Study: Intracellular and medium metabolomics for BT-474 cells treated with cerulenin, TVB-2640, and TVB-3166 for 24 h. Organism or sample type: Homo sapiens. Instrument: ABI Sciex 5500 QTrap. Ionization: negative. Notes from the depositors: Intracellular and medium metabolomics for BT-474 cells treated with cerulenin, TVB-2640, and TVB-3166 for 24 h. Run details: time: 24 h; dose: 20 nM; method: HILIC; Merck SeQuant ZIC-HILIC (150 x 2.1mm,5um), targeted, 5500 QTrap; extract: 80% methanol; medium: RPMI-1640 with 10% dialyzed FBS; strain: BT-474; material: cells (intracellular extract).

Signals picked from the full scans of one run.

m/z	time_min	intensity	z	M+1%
269.249	1.38	4.1e4	-	-
255.230	1.39	1.5e6	-	-
253.217	1.39	1.7e5	-	-
195.045	1.50	5.7e2	-	-
227.202	1.60	4.6e4	-	-
78.960	1.61	1.4e4	-	-
78.960	1.63	2.3e4	-	-
78.960	1.63	2.1e4	-	-
93.035	1.65	5.4e5	-	-
195.045	1.65	3.4e5	-	-
88.052	1.74	7.6e4	-	-
78.960	2.26	2.5e2	-	-
78.960	2.27	3.3e2	-	-
78.960	2.58	1.2e2	-	-
78.960	2.62	3.3e2	-	-
93.035	2.75	2.5e6	-	-
195.045	2.75	1.7e6	-	-
88.052	2.77	2.5e6	-	-
73.030	2.77	1.2e6	-	-
59.014	2.77	9.7e5	-	-
78.960	2.77	7.8e4	-	-
78.960	2.80	9.3e4	-	-
78.960	2.81	9.0e4	-	-
71.014	3.00	2.2e5	-	-
87.009	3.01	1.5e5	-	-
78.960	3.31	6.8e3	-	-
44.998	3.78	1.3e6	-	-
78.960	3.84	1.4e3	-	-
147.045	3.85	8.7e5	-	-
408.011	3.94	1.8e2	-	-
78.960	3.99	1.9e3	-	-
78.960	4.03	1.8e3	-	-
87.009	4.07	8.7e2	-	-
408.011	4.07	1.8e2	-	-
408.011	4.36	6.7e2	-	-
78.960	4.38	1.2e3	-	-
78.960	4.44	1.9e4	-	-
88.040	4.47	7.6e4	-	-
78.960	4.54	2.9e4	-	-
408.011	4.61	1.3e4	-	-
